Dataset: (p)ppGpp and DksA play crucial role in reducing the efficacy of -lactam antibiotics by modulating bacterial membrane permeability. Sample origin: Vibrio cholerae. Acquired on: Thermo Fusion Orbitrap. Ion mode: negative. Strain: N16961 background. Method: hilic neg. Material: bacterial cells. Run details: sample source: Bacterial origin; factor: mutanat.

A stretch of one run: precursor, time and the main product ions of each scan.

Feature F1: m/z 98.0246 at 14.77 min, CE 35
51.7997;91.9
51.8030;97.9
51.9471;82.3
63.3889;95.1
66.6180;89.6
72.9769;93.9
89.4004;100.0

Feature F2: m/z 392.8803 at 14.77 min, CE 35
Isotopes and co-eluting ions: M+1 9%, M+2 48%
56.9516;19.0
56.9859;22.9
58.0218;18.7
59.0135;100.0
149.9847;26.5
150.0097;26.2
156.9905;52.1
179.8804;18.4
210.7971;19.5
210.8084;20.3
374.1245;18.9

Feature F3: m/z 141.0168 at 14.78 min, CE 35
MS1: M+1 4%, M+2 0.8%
59.0135;100.0

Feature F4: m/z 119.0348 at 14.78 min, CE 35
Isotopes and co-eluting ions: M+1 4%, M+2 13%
59.0135;100.0

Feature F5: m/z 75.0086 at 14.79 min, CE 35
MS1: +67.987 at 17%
63.7713;52.7
63.8628;50.8
72.4855;51.6
75.0083;100.0

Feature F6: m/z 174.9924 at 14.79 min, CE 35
59.0135;100.0
89.9213;15.5
112.9026;16.0
158.1365;16.2

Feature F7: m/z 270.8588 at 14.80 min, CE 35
59.0136;83.9
72.9311;72.7
190.1374;77.7
246.7933;100.0

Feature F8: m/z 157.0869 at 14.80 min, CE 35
59.0135;100.0

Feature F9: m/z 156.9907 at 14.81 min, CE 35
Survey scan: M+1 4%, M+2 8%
59.0135;100.0

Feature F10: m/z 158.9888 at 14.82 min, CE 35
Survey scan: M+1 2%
59.0135;100.0
61.0175;4.2

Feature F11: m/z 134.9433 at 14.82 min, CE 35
58.0068;35.1
59.0133;100.0
111.9464;38.3
115.0895;39.3

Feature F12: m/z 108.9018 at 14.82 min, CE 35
58.7946;88.5
58.8044;96.7
75.8396;100.0
76.2627;95.5
87.0501;91.9
90.4190;92.5

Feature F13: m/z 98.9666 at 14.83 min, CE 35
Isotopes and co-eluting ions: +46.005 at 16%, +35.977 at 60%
59.0135;24.6
60.9926;100.0
73.7166;21.0
75.4392;20.9
75.4937;24.2
76.5657;23.5

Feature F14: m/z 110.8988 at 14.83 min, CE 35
53.0247;100.0
62.0007;97.5
70.1017;78.8

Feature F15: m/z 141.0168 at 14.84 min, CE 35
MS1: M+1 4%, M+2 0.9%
59.0135;100.0

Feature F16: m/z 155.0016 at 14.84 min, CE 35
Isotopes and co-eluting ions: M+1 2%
59.0135;100.0

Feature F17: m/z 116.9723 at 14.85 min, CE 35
59.0135;100.0
73.0291;55.5
74.0235;34.0
95.8825;39.6
95.9667;33.3
99.9251;39.7

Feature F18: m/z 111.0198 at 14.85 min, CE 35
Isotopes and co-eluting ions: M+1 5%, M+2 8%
51.2341;42.9
52.0407;35.8
52.1296;38.5
55.5428;38.3
59.2963;33.7
62.8284;35.8
68.0963;36.0
76.2682;36.5
94.4394;30.2
111.0195;100.0

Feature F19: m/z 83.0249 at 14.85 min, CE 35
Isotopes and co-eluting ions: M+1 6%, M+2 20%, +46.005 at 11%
73.2361;84.0
74.1279;85.1
75.9968;75.2
76.0195;80.3
83.0245;100.0

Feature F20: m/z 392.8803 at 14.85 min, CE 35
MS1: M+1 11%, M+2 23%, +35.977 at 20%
59.0134;100.0
125.8392;21.5
156.9905;36.2
203.9965;22.7
345.8201;23.9

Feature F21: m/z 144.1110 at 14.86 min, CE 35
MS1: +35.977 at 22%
50.0256;71.5
53.9869;59.9
61.9879;100.0
92.8640;66.6

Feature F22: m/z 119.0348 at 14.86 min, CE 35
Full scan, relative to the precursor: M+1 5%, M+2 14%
59.0135;100.0

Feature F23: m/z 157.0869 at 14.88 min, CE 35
59.0135;100.0

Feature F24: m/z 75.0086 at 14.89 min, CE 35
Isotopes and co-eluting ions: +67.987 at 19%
53.4024;51.7
53.4985;42.9
61.1136;37.6
75.0082;100.0

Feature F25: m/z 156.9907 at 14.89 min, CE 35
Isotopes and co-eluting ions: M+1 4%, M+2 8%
59.0135;100.0

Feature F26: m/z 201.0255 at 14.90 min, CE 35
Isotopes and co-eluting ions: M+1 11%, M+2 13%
59.0135;100.0
157.0352;4.1
201.0249;4.8

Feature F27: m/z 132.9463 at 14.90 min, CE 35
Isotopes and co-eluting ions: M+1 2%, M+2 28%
53.9960;19.9
56.1396;17.1
58.4968;19.8
59.0135;100.0
59.5051;19.0
85.3704;19.9
85.9071;19.2
91.6776;16.1
119.6263;18.8

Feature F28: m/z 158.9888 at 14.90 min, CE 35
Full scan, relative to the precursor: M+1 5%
59.0135;100.0
60.0167;3.1
61.0176;5.7

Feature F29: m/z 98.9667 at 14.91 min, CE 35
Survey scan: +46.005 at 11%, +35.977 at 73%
59.0135;22.3
60.9927;100.0
69.8883;22.2
89.9672;24.8

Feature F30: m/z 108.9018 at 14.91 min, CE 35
50.1805;78.3
55.6171;72.7
57.0660;81.1
57.8374;73.7
60.8810;82.4
62.9649;76.5
65.5431;80.0
94.0093;100.0

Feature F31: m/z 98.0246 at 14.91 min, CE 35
61.9497;93.0
80.3910;91.8
90.3783;100.0
93.0141;95.0

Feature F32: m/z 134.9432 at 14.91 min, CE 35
58.0030;47.0
59.0134;100.0
76.8870;39.7

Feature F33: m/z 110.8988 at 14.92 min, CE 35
66.2003;96.8
69.6696;93.3
86.4200;90.0
87.8597;100.0
94.2687;97.8

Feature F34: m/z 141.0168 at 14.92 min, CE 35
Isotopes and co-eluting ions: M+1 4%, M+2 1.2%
59.0135;100.0

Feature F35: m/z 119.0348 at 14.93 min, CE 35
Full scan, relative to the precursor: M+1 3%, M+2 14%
59.0135;100.0

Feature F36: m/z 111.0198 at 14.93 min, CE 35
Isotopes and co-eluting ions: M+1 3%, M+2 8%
50.1560;33.6
57.4915;36.6
72.5908;46.9
76.1736;37.2
80.2671;37.4
88.7746;40.0
91.1921;36.6
111.0194;100.0

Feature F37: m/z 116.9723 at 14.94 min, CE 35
51.9206;33.9
54.0642;38.7
59.0134;100.0
73.0140;35.5
73.0292;61.5
73.9904;29.6
75.0085;31.5
78.8706;35.3
99.9254;37.3

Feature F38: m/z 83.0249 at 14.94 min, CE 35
53.4466;50.6
53.8678;44.4
57.0814;41.5
59.1197;46.2
60.7845;47.9
63.2756;51.3
79.6069;44.6
83.0246;100.0

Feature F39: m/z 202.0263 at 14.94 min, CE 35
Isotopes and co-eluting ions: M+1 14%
58.0553;9.1
59.0135;100.0
73.8818;9.5
110.8725;9.4
138.0801;10.0
151.0547;11.4

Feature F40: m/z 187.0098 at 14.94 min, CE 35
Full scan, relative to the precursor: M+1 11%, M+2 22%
59.0134;80.9
61.0800;51.2
83.0141;47.3
159.0139;100.0
159.8611;52.6
179.0122;45.9

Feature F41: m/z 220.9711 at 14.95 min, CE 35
59.0134;100.0
121.8665;46.6
166.9836;47.6
171.0916;50.3

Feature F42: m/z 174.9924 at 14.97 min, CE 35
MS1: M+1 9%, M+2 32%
50.9816;16.5
59.0135;100.0
61.0237;17.9
75.0419;16.0
82.0235;17.6
110.1330;16.3
126.9037;16.0

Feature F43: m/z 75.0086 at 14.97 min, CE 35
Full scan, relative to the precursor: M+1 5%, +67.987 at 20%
50.8589;31.9
56.9575;32.4
73.4743;29.6
75.0083;100.0

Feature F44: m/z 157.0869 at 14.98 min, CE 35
59.0135;100.0

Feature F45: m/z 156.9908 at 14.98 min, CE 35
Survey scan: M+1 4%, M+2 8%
59.0135;100.0

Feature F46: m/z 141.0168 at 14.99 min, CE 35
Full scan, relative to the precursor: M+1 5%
59.0135;100.0

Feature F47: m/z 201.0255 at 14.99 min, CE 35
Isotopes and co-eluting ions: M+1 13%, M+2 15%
59.0135;100.0
159.0146;3.0
201.0246;5.3

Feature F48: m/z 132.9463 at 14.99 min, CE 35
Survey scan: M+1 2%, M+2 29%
59.0135;100.0
71.0134;22.6
115.0026;13.8
123.1357;13.6

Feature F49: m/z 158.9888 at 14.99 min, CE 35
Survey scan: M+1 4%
59.0135;100.0
61.0176;4.7

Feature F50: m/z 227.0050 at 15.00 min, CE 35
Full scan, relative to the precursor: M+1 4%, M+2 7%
59.0135;100.0
76.0199;5.1
148.9726;14.9
166.9833;24.0

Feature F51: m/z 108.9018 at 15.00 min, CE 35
61.1926;86.3
61.3603;99.7
63.1026;82.7
70.5388;85.9
98.2699;90.1
98.9047;97.2
106.9635;100.0

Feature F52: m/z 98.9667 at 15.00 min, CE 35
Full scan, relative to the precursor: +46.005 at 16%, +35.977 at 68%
58.0586;24.9
59.0134;49.5
60.9928;100.0
93.0030;23.1

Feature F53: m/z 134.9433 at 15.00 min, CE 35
50.3310;50.5
54.7453;46.1
59.0134;100.0
66.1639;42.1
74.5472;68.3
75.1120;46.0
80.9263;48.6
98.5849;50.3
117.4132;50.8
118.4174;43.6

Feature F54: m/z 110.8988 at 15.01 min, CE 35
55.5109;94.1
68.3475;100.0
77.6376;77.4
81.7977;84.7
84.7903;92.9
91.3409;91.5
91.8231;94.2
93.9249;84.5
98.8829;97.2

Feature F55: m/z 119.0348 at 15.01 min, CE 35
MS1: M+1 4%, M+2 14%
59.0135;100.0

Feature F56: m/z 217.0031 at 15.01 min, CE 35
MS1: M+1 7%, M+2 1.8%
56.6200;4.5
59.0135;100.0
65.2060;3.9
68.4706;4.0
75.7153;4.6
96.1716;4.1
128.8178;4.6
174.9921;27.0
195.5710;4.9
207.6092;4.2

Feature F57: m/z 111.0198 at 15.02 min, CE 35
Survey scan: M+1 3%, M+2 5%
63.9384;31.3
94.1127;35.8
108.0800;34.6
111.0195;100.0

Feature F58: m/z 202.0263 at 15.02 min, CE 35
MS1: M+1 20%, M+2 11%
50.0203;7.4
51.0766;8.7
58.0098;9.8
59.0135;100.0
76.0050;11.9
94.8594;8.0

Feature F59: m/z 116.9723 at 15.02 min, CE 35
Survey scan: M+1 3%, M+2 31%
59.0134;100.0
60.9884;28.0
62.3050;28.2
62.4659;33.6
65.1010;26.1
66.1805;33.9
73.3568;29.5
104.9817;30.2
110.5625;30.1
110.7999;28.2

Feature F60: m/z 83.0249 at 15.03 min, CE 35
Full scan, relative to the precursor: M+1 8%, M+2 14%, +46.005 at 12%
56.7285;100.0
63.0901;94.6
63.2758;95.4
63.3268;94.5
80.3988;100.0
83.0246;91.9

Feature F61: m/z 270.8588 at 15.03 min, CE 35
59.0134;100.0
62.0132;90.4
73.9566;72.7
152.8797;80.5
157.0007;88.0
221.7731;93.2

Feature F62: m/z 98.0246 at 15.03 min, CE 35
55.5531;89.2
68.8867;78.7
75.6311;87.9
87.6369;100.0
88.7215;72.8
93.0871;94.5

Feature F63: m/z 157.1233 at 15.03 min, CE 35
59.0135;100.0

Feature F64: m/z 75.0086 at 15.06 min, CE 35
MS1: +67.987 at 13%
50.7480;55.2
51.7126;61.6
56.1694;63.4
57.0815;57.9
66.1844;77.7
66.2125;71.6
68.1919;61.1
69.2963;53.9
75.0083;100.0

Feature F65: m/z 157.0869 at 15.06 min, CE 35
59.0135;100.0

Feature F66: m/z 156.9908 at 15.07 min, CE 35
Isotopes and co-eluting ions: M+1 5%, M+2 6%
59.0135;100.0

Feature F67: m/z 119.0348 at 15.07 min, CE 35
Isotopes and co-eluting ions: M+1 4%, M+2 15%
59.0135;100.0

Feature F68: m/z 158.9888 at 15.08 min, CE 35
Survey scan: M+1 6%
59.0135;100.0
61.0176;6.1

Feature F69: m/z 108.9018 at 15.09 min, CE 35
58.8546;100.0
90.8587;75.9
93.0175;85.7

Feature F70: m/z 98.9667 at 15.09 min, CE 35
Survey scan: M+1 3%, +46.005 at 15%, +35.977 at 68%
59.0134;100.0
60.9498;25.0
60.9926;92.3
76.8964;27.5

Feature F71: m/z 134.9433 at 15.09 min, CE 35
59.0134;100.0
66.1746;30.7
70.3990;36.0
72.7405;36.1
77.6727;37.5
90.8085;35.9
109.6304;35.8
118.1804;39.0

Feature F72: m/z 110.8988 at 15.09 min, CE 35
52.8633;100.0
74.5058;90.6
74.5596;90.8
76.7036;99.4
78.9937;93.5
79.6166;95.0
79.7373;93.7
80.7734;90.9
88.4480;88.7
88.4512;93.8

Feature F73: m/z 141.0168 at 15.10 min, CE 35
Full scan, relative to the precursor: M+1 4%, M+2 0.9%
59.0135;100.0

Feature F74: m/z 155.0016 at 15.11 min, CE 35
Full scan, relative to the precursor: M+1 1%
59.0135;100.0
